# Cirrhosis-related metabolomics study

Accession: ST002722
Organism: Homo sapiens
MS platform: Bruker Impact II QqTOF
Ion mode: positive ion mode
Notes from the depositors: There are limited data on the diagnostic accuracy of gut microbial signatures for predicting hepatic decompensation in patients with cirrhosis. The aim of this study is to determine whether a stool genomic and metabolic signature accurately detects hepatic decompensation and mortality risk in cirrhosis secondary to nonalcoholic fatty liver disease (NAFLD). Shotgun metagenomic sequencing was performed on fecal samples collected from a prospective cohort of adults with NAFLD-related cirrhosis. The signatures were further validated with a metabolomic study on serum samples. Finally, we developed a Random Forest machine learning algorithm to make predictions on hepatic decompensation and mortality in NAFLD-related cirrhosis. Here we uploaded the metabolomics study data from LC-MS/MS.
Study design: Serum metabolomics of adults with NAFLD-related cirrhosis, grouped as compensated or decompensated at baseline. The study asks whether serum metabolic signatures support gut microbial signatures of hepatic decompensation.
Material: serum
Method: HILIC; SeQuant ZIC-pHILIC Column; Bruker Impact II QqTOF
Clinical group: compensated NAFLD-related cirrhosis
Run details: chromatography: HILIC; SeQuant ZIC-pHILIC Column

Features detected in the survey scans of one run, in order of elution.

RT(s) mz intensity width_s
1810 663.458 7.0e2 11
1811 353.342 6.0e2 9
1812 663.452 8.0e2 11
1812 199.096 6.0e2 29
1812 185.117 5.7e2 13
1813 325.309 1.4e3 74
1813 420.331 6.9e2 62
1815 199.169 4.4e2 8
1815 199.133 4.6e2 14
1816 356.316 4.6e2 3
1817 325.271 6.6e2 10
1817 328.318 6.0e2 4
1817 300.291 4.7e2 7
1817 123.056 7.1e2 11
1817 115.072 4.3e2 8
1818 216.123 6.1e2 32
1818 298.280 5.4e2 16
1818 435.248 4.9e2 10
1818 353.342 3.7e2 6
1819 211.170 6.6e2 33
1819 255.195 9.0e2 87
1819 241.178 7.3e2 13
1820 227.164 6.5e2 38
1820 309.277 4.7e2 6
1820 130.087 4.5e2 4
1821 286.236 6.9e2 31
1821 328.284 6.8e2 54
1821 325.275 5.3e2 14
1821 163.133 4.9e2 13
1821 368.066 4.8e2 11
1822 297.242 1.2e3 126
1822 411.250 4.2e2 10
1823 497.346 6.4e2 16
1824 117.102 7.7e2 62
1824 115.112 1.1e3 55
1824 433.238 7.2e2 41
1825 258.206 4.0e2 7
1827 279.232 4.6e2 10
1828 329.210 6.1e2 7
1829 241.180 6.7e2 36
1829 147.113 4.5e2 8
1830 128.071 5.6e2 10
1830 244.189 3.8e2 7
1831 435.251 5.4e2 19
1832 172.133 8.9e2 46
1832 368.068 4.6e2 9
1834 144.102 7.9e2 59
1834 251.185 5.7e2 29
1834 340.035 5.3e2 17
1834 210.088 6.2e2 7
1834 295.264 5.7e2 8
1834 342.301 5.2e2 12
1835 364.047 4.7e2 8
1836 145.134 9.3e2 16
1837 102.129 6.1e2 7
1837 664.455 4.6e2 10
1838 281.247 6.8e2 2
1838 433.244 5.6e2 5
1838 171.102 5.2e2 15
1838 433.237 5.9e2 13
1838 311.195 4.0e2 4
1839 524.370 6.5e2 10
1839 723.935 6.7e2 15
1839 117.091 5.3e2 11
1841 172.134 8.4e2 41
1841 344.227 6.2e2 26
1841 199.170 4.5e2 17
1841 241.003 1.5e3 154
1842 312.298 5.7e2 14
1845 155.106 5.6e2 14
1845 331.284 4.9e2 8
1845 200.166 5.3e2 8
1845 115.086 5.2e2 11
1847 191.164 2.0e3 132
1847 210.086 4.8e2 15
1847 91.055 5.9e2 6
1848 211.169 7.5e2 12
1848 281.246 6.6e2 11
1848 244.192 5.8e2 13
1848 347.196 5.2e2 19
1848 199.097 6.4e2 12
1848 163.133 5.1e2 12
1850 146.081 9.8e2 15
1850 328.321 6.1e2 35
1850 115.070 5.3e2 8
1851 268.014 1.3e3 53
1851 359.314 8.0e2 24
1851 325.273 6.9e2 35
1852 723.937 6.9e2 37
1852 145.134 6.5e2 18
1853 136.062 7.2e2 40
1853 200.165 6.3e2 11
1854 311.294 1.6e3 85
1854 128.082 5.8e2 11
1854 342.299 4.8e2 4
1856 339.327 8.3e2 23
1856 340.034 5.6e2 22
1856 199.170 4.0e2 7
1857 89.060 7.2e2 16
1857 225.185 6.0e2 5
1858 388.254 7.3e2 32
1858 311.202 6.6e2 28
1858 199.096 6.3e2 5
1858 147.113 5.8e2 25
1858 153.066 5.7e2 9
1858 144.982 5.3e2 4
1859 328.319 5.3e2 12
1860 329.211 6.5e2 30
1860 300.253 6.2e2 27
1860 344.229 5.6e2 18
1860 227.163 5.4e2 5
1864 171.102 7.3e2 14
1864 283.226 9.2e2 42
1864 109.101 6.5e2 26
1865 331.283 6.8e2 19
1866 126.055 5.5e2 8
1866 345.204 5.4e2 32
1866 342.299 5.0e2 4
1866 185.118 3.7e2 8
1868 282.100 9.0e2 61
1868 229.199 8.1e2 69
1868 153.067 6.8e2 13
1868 144.982 5.7e2 9
1870 696.924 7.4e2 56
1870 286.238 5.8e2 46
1870 419.318 4.9e2 14
1870 251.988 4.8e2 9
1870 216.122 4.2e2 5
1871 109.076 9.7e2 19
1871 696.929 7.3e2 22
1871 391.284 6.2e2 8
1871 664.456 5.6e2 23
1871 420.331 5.4e2 13
1871 137.071 4.9e2 21
1873 561.309 5.1e2 9
1873 376.343 4.3e2 7
1874 222.089 4.4e2 8
1875 255.231 1.0e3 51
1875 663.452 9.8e2 59
1875 255.194 7.6e2 21
1875 300.252 6.5e2 26
1876 91.054 8.3e2 19
1876 628.376 6.2e2 33
1877 227.200 5.8e2 18
1877 272.968 5.6e2 13
1878 89.059 6.7e2 19
1878 141.114 6.4e2 16
1878 272.221 5.9e2 7
1878 113.060 7.5e2 42
1878 382.083 4.8e2 5
1879 331.284 8.5e2 14
1881 126.055 4.6e2 13
1882 144.982 5.0e2 9
1883 339.326 8.7e2 17
1883 428.277 6.8e2 10
1883 524.374 4.5e2 10
1883 73.065 6.5e2 8
1883 420.332 6.3e2 12
1883 213.148 6.2e2 31
1884 403.092 1.3e3 58
1884 199.096 6.9e2 23
1884 210.087 6.7e2 25
1884 216.123 6.1e2 23
1884 109.102 5.3e2 9
1884 340.036 4.4e2 9
1885 115.071 6.2e2 29
1885 314.268 6.2e2 7
1887 391.283 5.6e2 15
1887 130.087 8.4e2 84
1887 251.185 5.5e2 13
1887 298.281 4.0e2 6
1888 115.087 6.7e2 7
1888 347.196 5.8e2 10
1888 368.066 5.5e2 54
1888 364.046 5.0e2 22
1888 281.248 4.7e2 5
1889 229.198 7.8e2 72
1889 325.272 6.0e2 11
1889 154.062 6.7e2 13
1889 476.279 4.8e2 11
1890 211.169 6.3e2 45
1890 159.066 4.7e2 3
1891 128.071 6.5e2 49
1891 153.067 4.9e2 9
1891 339.345 4.8e2 11
1891 199.133 4.7e2 11
1891 251.991 5.2e2 8
1891 682.489 4.3e2 8
1893 91.054 6.2e2 8
1893 155.107 5.6e2 14
1895 213.148 7.0e2 12
1895 244.191 7.3e2 15
1895 723.935 6.1e2 33
1897 340.033 6.8e2 8
1898 241.176 5.5e2 7
1898 109.101 5.3e2 6
1898 147.113 7.7e2 66
1899 115.087 6.4e2 8
1900 325.274 6.4e2 11
1900 102.128 5.3e2 15
1900 241.180 7.0e2 5
1900 171.102 5.8e2 3
1900 110.060 4.5e2 12
1901 109.076 5.9e2 22
1901 311.257 5.0e2 16
1901 251.185 5.0e2 6
1901 168.076 4.8e2 14
1901 119.088 5.2e2 11
1902 159.066 4.0e2 4
1903 315.233 8.4e2 7
1903 210.088 5.9e2 16
1903 241.216 5.3e2 10
1903 155.107 5.2e2 13
1903 682.488 4.6e2 11
1904 205.086 8.1e2 95
1907 339.325 7.8e2 8
1907 696.927 6.5e2 39
1907 452.275 5.4e2 6
1907 73.065 5.3e2 15
1907 199.132 5.0e2 5
1909 115.071 7.5e2 22
1909 420.330 7.4e2 67
1909 171.102 5.6e2 11
1910 210.085 6.1e2 6
1910 664.456 5.8e2 47
1910 428.276 5.5e2 4
1910 340.034 4.9e2 9
1911 137.072 5.1e2 12
1911 382.082 4.0e2 11
1912 101.060 4.2e2 6
1912 314.147 4.1e2 14
1912 300.254 4.5e2 3
1912 330.215 4.0e2 5
1913 172.134 7.2e2 38
1914 128.082 8.5e2 17
1914 255.195 7.4e2 32
1914 344.228 6.3e2 50
1914 241.180 5.2e2 6
1915 269.211 1.1e3 18
1915 286.237 5.1e2 8
1916 152.082 6.0e2 13
1916 452.277 5.6e2 16
1916 153.066 4.1e2 6
1917 154.061 9.4e2 38
1917 311.257 4.9e2 6
1917 213.148 4.5e2 9
1918 296.116 6.7e2 10
1918 155.107 5.4e2 7
1918 144.982 4.1e2 28
1920 119.088 8.1e2 24
1920 345.206 8.0e2 42
1920 435.250 6.8e2 54
1920 314.268 6.3e2 17
1920 102.128 6.4e2 41
1921 251.186 6.2e2 15
1921 388.253 4.9e2 13
1924 211.170 6.3e2 26
1924 244.190 5.5e2 21
1925 411.251 5.2e2 5
1925 251.990 6.6e2 20
1927 419.315 5.0e2 5
1927 185.154 4.2e2 8
1929 89.059 7.1e2 9
1929 73.065 6.6e2 8
1929 352.176 4.1e2 5
1929 199.168 5.2e2 4
1931 109.075 6.5e2 17
1931 262.254 4.7e2 8
1931 339.344 6.3e2 4
1931 153.066 5.4e2 22
1931 476.304 5.4e2 10
1931 213.148 5.1e2 28
1933 113.072 4.8e2 6
1933 345.208 4.8e2 2
1934 388.254 6.2e2 6
1934 432.282 5.4e2 7
1934 163.133 5.4e2 9
1934 376.342 6.0e2 26
1934 314.267 4.7e2 7
1936 185.118 7.4e2 14
1936 150.092 1.3e3 45
1936 297.244 8.3e2 11
1936 696.922 6.4e2 16
1939 311.294 1.2e3 55
1939 109.076 9.5e2 60
1939 283.226 8.2e2 36
1939 239.150 7.9e2 17
1939 241.216 6.4e2 11
1939 500.969 3.8e2 8
1941 339.327 6.8e2 12
1943 124.040 6.1e2 40
1943 723.938 7.9e2 72
1943 345.204 7.4e2 21
1943 388.253 5.1e2 18
1943 240.053 5.0e2 15
1945 255.194 5.1e2 16
1945 433.240 8.1e2 107
1945 435.250 6.1e2 21
1945 123.082 5.3e2 14
1945 155.107 5.0e2 15
1945 227.170 4.4e2 11
1946 663.454 1.1e3 111
1946 126.055 6.7e2 16
1946 347.196 6.5e2 52
1946 73.065 4.0e2 17
1947 255.231 7.3e2 35
1947 262.251 4.8e2 10
1949 391.283 5.9e2 27
1949 393.243 4.7e2 7
1952 89.059 6.0e2 28
1952 251.185 6.4e2 7
1952 296.114 5.3e2 25
1954 314.267 5.6e2 10
1954 244.190 5.3e2 20
1954 696.934 5.2e2 6
1954 239.149 4.6e2 9
1956 166.097 7.9e2 20
1956 227.165 4.8e2 6
1956 155.107 4.0e2 6
1956 137.072 7.9e2 24
1956 172.135 6.2e2 21
1957 315.231 1.4e3 33
1957 368.066 7.1e2 58
1957 240.053 5.4e2 16
1957 347.195 8.4e2 19
1957 435.249 5.0e2 4
1957 309.225 4.1e2 3
1958 246.206 1.1e3 25
1958 211.168 5.7e2 9
1958 113.071 5.4e2 12
1958 168.074 5.3e2 5
1959 132.065 5.2e2 9
1959 428.276 4.0e2 3
1961 205.086 9.6e2 65
1961 241.179 4.8e2 7
1961 185.153 4.8e2 14
1961 297.242 8.0e2 77
1964 119.087 8.4e2 68
1964 432.277 5.1e2 12
1964 262.251 5.6e2 17
1964 110.060 5.2e2 10
1964 251.184 5.0e2 8
1964 255.195 3.9e2 13
1966 115.087 6.7e2 30
1966 426.208 6.2e2 7
1966 129.103 4.3e2 7
1966 153.066 5.7e2 12
1970 144.102 9.8e2 51
1970 393.239 6.4e2 19
1970 211.170 5.4e2 12
1970 246.206 1.1e3 25
1970 73.065 5.9e2 14
1970 239.148 5.7e2 8
1970 561.310 4.8e2 25
1970 133.105 4.5e2 10
1971 428.278 4.6e2 12
1973 251.988 6.6e2 29
1973 172.133 5.4e2 17
1973 696.925 7.3e2 43
1973 382.081 5.7e2 16
1974 159.066 9.2e2 70
1974 229.200 5.2e2 10
1974 331.226 4.6e2 7
1976 171.101 7.0e2 16
1976 348.309 5.3e2 7
1977 141.091 6.2e2 26
1979 137.071 8.3e2 37
1979 123.081 4.3e2 5
1979 246.205 8.7e2 11
1979 163.132 6.0e2 12
1982 376.342 6.8e2 68
1982 352.177 3.5e2 7
1982 339.343 7.6e2 6
1982 255.232 5.8e2 6
1982 391.283 5.0e2 21
1982 100.076 3.8e2 4
1983 89.071 6.9e2 12
1983 420.326 6.7e2 8
1983 153.066 6.4e2 27
1983 283.224 5.0e2 18
1983 411.248 6.2e2 6
1983 305.184 5.8e2 11
1983 126.055 6.3e2 24
1983 419.316 6.1e2 23
1983 101.059 3.8e2 7
1985 239.151 6.5e2 9
1985 113.071 4.8e2 4
1987 168.071 7.2e2 16
1988 115.086 6.2e2 13
1988 213.148 5.8e2 10
1988 452.279 5.0e2 15
1988 89.060 6.7e2 29
1988 181.071 4.4e2 5
1988 128.082 8.2e2 87
1988 241.179 5.3e2 15
1988 244.190 5.1e2 15
1988 435.249 4.4e2 3
1989 132.066 6.3e2 9
1991 347.195 7.2e2 19
1991 364.046 6.6e2 11
